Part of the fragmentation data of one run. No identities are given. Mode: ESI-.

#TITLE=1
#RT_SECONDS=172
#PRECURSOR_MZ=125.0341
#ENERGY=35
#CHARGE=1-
56.9790, 7
83.9903, 7
96.9586, 10
125.0345, 100

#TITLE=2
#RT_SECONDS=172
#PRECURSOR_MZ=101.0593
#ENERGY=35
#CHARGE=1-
57.0332, 100
59.0124, 49
59.0235, 10
59.0487, 9
60.0077, 65
64.0733, 5
65.9862, 5

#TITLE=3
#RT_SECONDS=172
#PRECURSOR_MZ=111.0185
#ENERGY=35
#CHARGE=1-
53.1990, 3
54.1248, 3
56.8418, 3
59.6207, 3
83.0122, 10
85.8234, 4
111.0186, 100

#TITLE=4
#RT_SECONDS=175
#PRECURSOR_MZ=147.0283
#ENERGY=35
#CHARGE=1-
54.0346, 43
57.0332, 42
59.0125, 49
85.0281, 78
87.0070, 100
111.0329, 45
147.0280, 71

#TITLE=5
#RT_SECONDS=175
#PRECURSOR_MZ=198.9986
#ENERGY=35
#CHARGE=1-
58.9925, 21
68.9943, 27
97.9995, 5
128.9954, 100
146.9859, 16
155.0702, 3
181.1333, 21

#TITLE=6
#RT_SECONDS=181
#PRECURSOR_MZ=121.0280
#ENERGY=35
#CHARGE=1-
72.0393, 1
93.0330, 7
108.0203, 3
121.0280, 100

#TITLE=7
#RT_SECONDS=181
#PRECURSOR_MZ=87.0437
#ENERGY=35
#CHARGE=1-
63.0270, 1
87.0437, 100

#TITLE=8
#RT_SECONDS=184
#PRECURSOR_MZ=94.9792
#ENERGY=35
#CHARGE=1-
76.9686, 100
94.9791, 64

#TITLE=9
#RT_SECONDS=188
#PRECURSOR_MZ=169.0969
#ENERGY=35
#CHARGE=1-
71.0124, 9
125.0957, 5
142.1223, 4
150.9877, 7
169.0969, 100

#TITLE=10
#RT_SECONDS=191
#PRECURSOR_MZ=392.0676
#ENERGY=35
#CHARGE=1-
71.0123, 7
88.0389, 100
146.0808, 39
166.0532, 5
218.1026, 61

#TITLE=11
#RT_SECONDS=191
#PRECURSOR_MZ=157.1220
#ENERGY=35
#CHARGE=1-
86.0597, 3
90.9699, 9
112.0389, 4
113.0591, 14
157.1221, 100

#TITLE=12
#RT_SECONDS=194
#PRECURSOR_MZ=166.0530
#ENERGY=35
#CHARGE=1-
68.9943, 5
79.9558, 32
80.9637, 3
166.0529, 100

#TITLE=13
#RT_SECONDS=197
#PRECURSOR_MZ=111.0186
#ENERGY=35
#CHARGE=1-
50.0350, 1
83.0121, 1
100.0384, 1
111.0186, 100

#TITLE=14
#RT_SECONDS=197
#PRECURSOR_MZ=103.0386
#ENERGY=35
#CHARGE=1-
57.0332, 57
59.0124, 14
59.0237, 4
59.0487, 3
60.0077, 17
101.0229, 4
103.0386, 100

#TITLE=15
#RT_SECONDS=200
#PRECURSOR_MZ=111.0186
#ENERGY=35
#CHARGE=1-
55.5842, 7
68.9944, 100
71.4148, 8
104.3323, 9
106.9600, 9

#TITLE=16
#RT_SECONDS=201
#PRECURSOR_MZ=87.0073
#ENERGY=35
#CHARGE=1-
53.0352, 4
56.9525, 4
59.0124, 6
59.9839, 4
87.0073, 100

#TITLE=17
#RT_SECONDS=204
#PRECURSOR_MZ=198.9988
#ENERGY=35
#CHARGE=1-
58.9925, 18
68.9943, 27
128.9954, 100
146.9860, 13
181.1331, 7

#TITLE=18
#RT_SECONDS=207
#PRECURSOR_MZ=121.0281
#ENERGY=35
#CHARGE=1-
93.0331, 6
108.0204, 3
121.0281, 100

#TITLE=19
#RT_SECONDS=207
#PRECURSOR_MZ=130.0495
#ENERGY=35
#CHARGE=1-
88.0389, 100
130.0494, 11

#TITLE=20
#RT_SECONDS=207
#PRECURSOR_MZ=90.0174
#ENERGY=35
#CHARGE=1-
50.9417, 9
54.9770, 8
74.9891, 14
90.0174, 100

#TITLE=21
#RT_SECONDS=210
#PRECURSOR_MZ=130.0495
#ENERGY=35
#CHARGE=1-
50.0752, 6
88.0389, 100
90.0458, 29
90.9700, 9
91.0493, 35
103.9191, 34
107.0835, 9
115.9200, 9
124.0323, 8

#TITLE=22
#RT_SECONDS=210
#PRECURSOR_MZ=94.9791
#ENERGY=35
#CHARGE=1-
76.9686, 100
94.9791, 60

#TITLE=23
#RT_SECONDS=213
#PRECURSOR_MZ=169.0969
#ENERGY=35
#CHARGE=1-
71.0126, 5
80.9551, 4
81.9517, 5
82.0283, 6
108.9751, 5
125.0956, 8
140.0532, 4
169.0968, 100

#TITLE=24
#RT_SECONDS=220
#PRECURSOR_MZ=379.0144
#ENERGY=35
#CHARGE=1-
59.0124, 28
71.0124, 19
89.0230, 100
117.0179, 36
135.0283, 5
168.0232, 4

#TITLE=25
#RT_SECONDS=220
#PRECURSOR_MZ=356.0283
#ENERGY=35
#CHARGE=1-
79.9557, 4
166.0166, 100

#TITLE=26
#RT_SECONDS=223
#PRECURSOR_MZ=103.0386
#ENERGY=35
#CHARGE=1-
57.0332, 9
59.0124, 100
60.0077, 6
103.0386, 34

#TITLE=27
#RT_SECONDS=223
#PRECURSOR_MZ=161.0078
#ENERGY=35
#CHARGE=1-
59.0125, 83
60.9917, 37
61.8848, 5
71.0123, 44
72.9683, 16
72.9917, 15
74.0231, 19
75.0266, 10
85.0278, 8
89.0230, 100
117.0180, 19
117.0368, 7
143.0333, 11
143.0700, 12

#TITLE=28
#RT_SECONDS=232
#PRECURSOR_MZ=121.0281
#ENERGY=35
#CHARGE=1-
79.9559, 1
93.0332, 8
94.9918, 2
108.0205, 2
121.0281, 100

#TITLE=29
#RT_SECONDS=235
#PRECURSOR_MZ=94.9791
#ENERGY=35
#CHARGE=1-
76.9686, 100
94.9791, 53

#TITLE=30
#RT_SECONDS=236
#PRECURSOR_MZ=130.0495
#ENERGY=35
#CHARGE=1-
58.0284, 13
88.0389, 100
130.0494, 13

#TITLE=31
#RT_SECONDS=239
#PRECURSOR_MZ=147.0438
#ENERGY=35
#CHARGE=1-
59.0125, 100
68.9945, 31
85.0283, 67
87.0073, 85
120.0658, 39
129.0177, 32
147.0438, 88

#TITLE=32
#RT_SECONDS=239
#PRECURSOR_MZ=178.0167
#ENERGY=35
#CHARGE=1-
60.9915, 2
70.0284, 10
75.0073, 1
79.9558, 8
80.9637, 25
89.0227, 1
94.9790, 2
106.9792, 11
114.0543, 1
121.9904, 2
133.9901, 1
148.9995, 2
150.0217, 12
178.0165, 100

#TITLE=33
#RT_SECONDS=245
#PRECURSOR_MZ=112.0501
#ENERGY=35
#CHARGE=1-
68.9943, 17
71.8779, 2
112.0502, 100

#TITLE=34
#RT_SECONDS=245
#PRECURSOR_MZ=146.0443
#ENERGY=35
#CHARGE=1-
58.0283, 22
59.0124, 24
71.0124, 8
74.0232, 27
84.0439, 17
85.0281, 19
87.0073, 23
97.8922, 8
101.0232, 8
101.9139, 7
102.0545, 100
146.0443, 85

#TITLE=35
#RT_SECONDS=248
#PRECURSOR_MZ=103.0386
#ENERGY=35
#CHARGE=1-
57.0331, 4
59.0124, 51
60.0076, 4
73.0280, 100
103.0385, 27

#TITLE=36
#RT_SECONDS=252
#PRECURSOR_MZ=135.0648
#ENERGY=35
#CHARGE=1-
55.0175, 7
69.0332, 8
71.0125, 8
85.0280, 16
87.0437, 100
92.0240, 6
94.9792, 3
109.9405, 15
135.0647, 16

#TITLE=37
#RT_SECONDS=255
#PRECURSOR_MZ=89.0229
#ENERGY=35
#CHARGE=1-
61.0822, 1
71.0123, 3
87.0074, 2
89.0230, 100

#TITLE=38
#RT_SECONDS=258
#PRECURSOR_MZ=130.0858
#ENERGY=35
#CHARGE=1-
58.0283, 1
88.0388, 2
130.0858, 100

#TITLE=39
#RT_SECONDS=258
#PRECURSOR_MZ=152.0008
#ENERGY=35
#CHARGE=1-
79.9558, 15
80.9637, 5
88.0390, 3
106.9793, 17
152.0009, 100

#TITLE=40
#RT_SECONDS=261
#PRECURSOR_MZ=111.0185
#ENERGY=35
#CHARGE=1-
52.3405, 7
54.2054, 6
57.1392, 7
68.9943, 100
69.4679, 7
71.0365, 8
74.1912, 8
79.4630, 7
93.4837, 9

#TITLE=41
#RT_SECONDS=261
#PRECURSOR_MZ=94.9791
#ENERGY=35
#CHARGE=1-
76.9686, 100
94.9791, 51

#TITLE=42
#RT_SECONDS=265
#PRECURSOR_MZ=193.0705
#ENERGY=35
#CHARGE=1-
57.0330, 5
59.0124, 44
71.0124, 51
72.9913, 10
73.0280, 24
74.0221, 3
83.0123, 27
85.0280, 47
87.0073, 4
95.0120, 4
99.0072, 12
101.0229, 100
113.0228, 23
118.0292, 44

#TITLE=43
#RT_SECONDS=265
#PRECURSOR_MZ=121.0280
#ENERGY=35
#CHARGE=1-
53.9507, 2
74.9701, 3
79.9562, 4
85.9689, 3
93.0331, 18
94.9915, 6
95.0978, 3
121.0280, 100

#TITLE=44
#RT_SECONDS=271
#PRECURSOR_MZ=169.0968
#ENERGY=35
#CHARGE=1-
71.0124, 7
81.9515, 3
90.0335, 3
94.9792, 5
125.0960, 6
130.0857, 11
169.0968, 100

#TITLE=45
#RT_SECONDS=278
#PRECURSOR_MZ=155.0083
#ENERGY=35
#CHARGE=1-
111.0186, 100
112.0220, 12

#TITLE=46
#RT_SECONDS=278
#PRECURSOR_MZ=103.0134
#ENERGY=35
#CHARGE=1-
57.0332, 14
59.0124, 24
59.0237, 100
60.0077, 9
73.0280, 62
85.0282, 3

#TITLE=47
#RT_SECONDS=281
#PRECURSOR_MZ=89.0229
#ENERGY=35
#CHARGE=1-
71.0123, 3
72.9919, 1
87.0072, 2
89.0230, 100

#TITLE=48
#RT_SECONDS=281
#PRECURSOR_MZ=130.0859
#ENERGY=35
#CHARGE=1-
130.0405, 2
130.0484, 1
130.0654, 1
130.0859, 100
130.1212, 1
130.1302, 1

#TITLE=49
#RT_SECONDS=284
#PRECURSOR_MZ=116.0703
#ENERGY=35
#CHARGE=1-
59.0125, 7
59.9839, 100
60.9917, 31
71.0125, 10
72.0441, 10
72.9683, 12
73.0281, 18
74.0233, 81
86.0233, 20
87.0074, 6
98.0235, 15
116.0704, 35

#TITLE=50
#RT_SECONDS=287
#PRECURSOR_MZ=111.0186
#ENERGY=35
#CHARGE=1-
66.0106, 4
79.8868, 5
83.0123, 14
87.0765, 5
100.8730, 5
111.0186, 100

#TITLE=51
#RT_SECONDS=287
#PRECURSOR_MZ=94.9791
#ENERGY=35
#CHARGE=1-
76.9686, 100
94.9791, 50

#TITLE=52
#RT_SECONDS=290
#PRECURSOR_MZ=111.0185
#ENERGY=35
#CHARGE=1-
51.5515, 8
67.8958, 9
68.9942, 100
72.0080, 12
75.5692, 9

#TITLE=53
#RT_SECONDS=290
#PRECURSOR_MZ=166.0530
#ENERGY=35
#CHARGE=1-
68.9943, 5
79.9559, 34
80.9637, 3
166.0530, 100

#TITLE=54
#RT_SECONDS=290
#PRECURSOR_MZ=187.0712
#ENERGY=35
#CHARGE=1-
58.0284, 35
83.0600, 4
101.0710, 12
102.0547, 5
115.0194, 30
125.0706, 100
127.0499, 91
128.0341, 19
143.0701, 6
143.0813, 10
145.0605, 91
148.0426, 5
169.0604, 20
187.0710, 33

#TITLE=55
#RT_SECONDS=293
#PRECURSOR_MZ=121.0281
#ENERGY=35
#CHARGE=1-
79.9560, 8
92.9650, 4
93.0332, 16
94.9917, 9
121.0281, 100

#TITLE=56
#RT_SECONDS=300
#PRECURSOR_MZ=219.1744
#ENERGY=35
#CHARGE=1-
131.0448, 1
219.1746, 100

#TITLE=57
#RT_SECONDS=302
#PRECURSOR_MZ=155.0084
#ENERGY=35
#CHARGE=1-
84.0076, 5
109.0393, 18
111.0186, 100
112.0219, 14
137.0341, 6
137.9820, 5
155.0092, 7

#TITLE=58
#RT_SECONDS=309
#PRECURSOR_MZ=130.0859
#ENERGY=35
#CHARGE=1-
59.0237, 1
59.9959, 1
67.0173, 1
68.0208, 1
86.0594, 1
87.0435, 1
88.0389, 1
112.0389, 1
130.0859, 100

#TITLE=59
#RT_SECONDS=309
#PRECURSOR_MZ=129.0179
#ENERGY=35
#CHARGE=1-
57.0332, 45
58.9925, 69
67.0175, 100
68.9943, 64
71.0124, 5
83.0125, 4
85.0281, 21
129.0174, 11

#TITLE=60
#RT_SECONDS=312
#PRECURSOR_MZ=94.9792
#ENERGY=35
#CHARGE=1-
76.9685, 100
94.9791, 50

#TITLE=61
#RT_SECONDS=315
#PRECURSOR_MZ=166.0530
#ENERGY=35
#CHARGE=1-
68.9943, 5
79.9559, 35
80.9637, 3
166.0530, 100

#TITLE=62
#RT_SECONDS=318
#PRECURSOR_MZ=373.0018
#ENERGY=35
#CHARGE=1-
62.9626, 21
80.9731, 5
85.0280, 4
111.0072, 3
129.0178, 15
198.9528, 22
199.0364, 100
216.9638, 6

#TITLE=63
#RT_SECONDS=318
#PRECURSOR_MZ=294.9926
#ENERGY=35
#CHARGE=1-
83.0123, 20
111.0074, 93
120.9755, 47
129.0178, 24
138.9861, 100
144.9955, 15
155.0144, 96
170.9921, 4
188.9850, 43
232.9924, 42

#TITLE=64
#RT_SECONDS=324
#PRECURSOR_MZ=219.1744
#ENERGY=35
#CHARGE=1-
219.0802, 1
219.1183, 1
219.1394, 1
219.1745, 100
219.2595, 1

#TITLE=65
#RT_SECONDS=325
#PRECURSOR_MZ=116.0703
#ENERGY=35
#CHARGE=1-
59.0123, 1
59.9840, 1
60.9917, 4
72.0440, 1
72.9683, 1
73.0279, 2
74.0235, 1
98.0233, 1
99.9242, 1
116.0703, 100

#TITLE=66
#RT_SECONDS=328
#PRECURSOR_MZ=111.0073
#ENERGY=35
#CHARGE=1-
68.9943, 100
69.1761, 8
85.0280, 13
86.1507, 8
91.2408, 17
109.1463, 9

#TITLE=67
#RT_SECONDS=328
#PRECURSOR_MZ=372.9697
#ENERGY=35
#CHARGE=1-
57.0331, 4
62.9627, 19
80.9732, 4
85.0280, 6
111.0073, 3
129.0178, 23
198.9530, 30
199.0365, 100
216.9639, 6

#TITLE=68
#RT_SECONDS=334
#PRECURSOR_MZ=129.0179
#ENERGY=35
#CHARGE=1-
55.0174, 3
57.0332, 42
58.9924, 20
67.0175, 100
68.9943, 18
83.0120, 4
85.0281, 13
129.0178, 8

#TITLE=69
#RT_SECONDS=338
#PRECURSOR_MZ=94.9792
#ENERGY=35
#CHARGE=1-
76.9686, 100
94.9791, 47

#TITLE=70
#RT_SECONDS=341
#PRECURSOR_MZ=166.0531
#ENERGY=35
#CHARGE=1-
68.9943, 5
79.9559, 36
80.9638, 3
166.0530, 100

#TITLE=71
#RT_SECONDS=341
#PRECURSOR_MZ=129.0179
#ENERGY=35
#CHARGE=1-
54.8943, 9
59.0126, 10
70.0283, 64
87.0438, 21
88.0390, 100
102.0181, 51
111.9382, 8

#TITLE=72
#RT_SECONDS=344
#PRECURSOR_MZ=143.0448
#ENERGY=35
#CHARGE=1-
56.9944, 100
57.0331, 8
59.0124, 12
60.9917, 16
71.0124, 16
74.0233, 38
84.0441, 14
88.0389, 14
100.9844, 20
101.0595, 24
102.0546, 23
103.0499, 13
116.0340, 24
126.0545, 18

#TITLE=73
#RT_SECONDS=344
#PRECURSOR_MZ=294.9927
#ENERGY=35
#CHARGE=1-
83.0124, 18
111.0074, 100
120.9755, 54
129.0180, 27
138.9862, 91
144.9950, 19
155.0143, 100
188.9852, 44
189.0014, 7
232.9920, 42
235.2752, 4
263.7331, 5

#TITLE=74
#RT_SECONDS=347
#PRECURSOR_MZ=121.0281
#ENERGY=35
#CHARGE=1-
64.0297, 4
79.9559, 6
93.0330, 9
94.9914, 10
121.0281, 100

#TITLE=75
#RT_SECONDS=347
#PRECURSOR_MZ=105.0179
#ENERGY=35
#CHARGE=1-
59.0125, 14
61.0089, 3
72.9917, 67
75.0074, 14
105.0179, 100

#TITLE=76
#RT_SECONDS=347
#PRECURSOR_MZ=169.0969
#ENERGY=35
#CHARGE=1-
71.0123, 8
86.9612, 4
112.0831, 4
125.0953, 6
140.0701, 6
169.0968, 100

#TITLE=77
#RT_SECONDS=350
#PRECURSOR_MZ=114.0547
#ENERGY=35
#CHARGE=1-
66.0334, 2
71.0124, 1
86.0233, 1
114.0546, 100

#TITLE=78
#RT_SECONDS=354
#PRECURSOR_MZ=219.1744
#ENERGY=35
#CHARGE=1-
114.0546, 1
219.1746, 100

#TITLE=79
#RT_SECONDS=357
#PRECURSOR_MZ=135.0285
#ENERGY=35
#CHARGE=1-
59.0124, 5
72.9917, 14
75.0073, 100
89.0230, 3
117.0179, 9
135.0285, 72

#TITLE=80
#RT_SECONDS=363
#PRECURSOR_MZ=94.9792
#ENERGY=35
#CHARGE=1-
76.9686, 100
94.9791, 49

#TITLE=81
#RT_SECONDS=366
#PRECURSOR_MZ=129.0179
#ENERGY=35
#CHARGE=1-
57.0332, 41
58.0283, 3
58.9925, 75
67.0175, 100
68.9943, 66
71.0123, 6
83.0123, 7
85.0280, 28
129.0178, 8

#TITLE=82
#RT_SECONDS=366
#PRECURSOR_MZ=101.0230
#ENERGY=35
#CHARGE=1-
56.9944, 100
57.0331, 4
60.9917, 53
83.0123, 3
99.0412, 6
101.0231, 4

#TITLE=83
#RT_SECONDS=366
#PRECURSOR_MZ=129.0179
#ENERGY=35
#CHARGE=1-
51.0527, 5
57.0332, 4
58.9169, 4
70.0283, 21
72.9916, 13
73.0279, 4
85.0279, 6
86.0231, 8
87.0436, 18
88.0390, 100
102.0182, 6
114.0182, 44

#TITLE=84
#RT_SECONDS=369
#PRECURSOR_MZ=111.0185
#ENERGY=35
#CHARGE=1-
66.9354, 4
67.9352, 4
83.0123, 35
95.0461, 4
111.0186, 100

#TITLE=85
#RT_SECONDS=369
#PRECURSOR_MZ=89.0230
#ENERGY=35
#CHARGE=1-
54.9261, 6
59.0124, 21
72.9918, 11
74.9893, 100
75.9605, 17

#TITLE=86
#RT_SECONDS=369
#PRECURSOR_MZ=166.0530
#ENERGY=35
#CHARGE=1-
68.9943, 6
79.9559, 36
80.9637, 3
124.0058, 1
124.0138, 2
166.0530, 100

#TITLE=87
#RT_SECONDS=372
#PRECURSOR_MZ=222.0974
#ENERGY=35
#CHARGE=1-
57.0332, 9
59.0124, 9
59.9839, 9
60.9917, 100
71.0124, 10
73.0280, 37
83.0122, 4
87.0073, 6
101.0229, 31
130.0495, 10

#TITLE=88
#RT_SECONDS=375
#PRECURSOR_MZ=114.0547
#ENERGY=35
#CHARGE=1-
66.0334, 2
68.9943, 1
71.0124, 5
86.0232, 1
105.9018, 1
112.0388, 1
114.0546, 100

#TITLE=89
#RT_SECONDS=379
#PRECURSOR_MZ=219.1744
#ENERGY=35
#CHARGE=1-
60.9917, 5
99.0436, 1
135.0289, 1
157.0106, 1
219.1746, 100

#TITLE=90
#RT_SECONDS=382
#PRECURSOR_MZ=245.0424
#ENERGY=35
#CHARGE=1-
60.9917, 4
78.9575, 33
152.9945, 100
171.0051, 47
245.0424, 45

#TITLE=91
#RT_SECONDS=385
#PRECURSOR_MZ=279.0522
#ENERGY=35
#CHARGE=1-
61.0088, 14
71.0124, 2
99.0073, 67
101.0036, 10
135.0284, 5
143.0142, 3
161.0250, 63
201.0199, 3
219.0311, 3
279.0523, 100

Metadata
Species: Mus musculus
MS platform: Thermo Q Exactive Orbitrap
Time: embryonic day 12
Genotype: wild type dam
Material: fetal brain
Health: normal pregnancy (euglycemic)
Treatment: 13C-glucose infusion of dam for 3 hours
This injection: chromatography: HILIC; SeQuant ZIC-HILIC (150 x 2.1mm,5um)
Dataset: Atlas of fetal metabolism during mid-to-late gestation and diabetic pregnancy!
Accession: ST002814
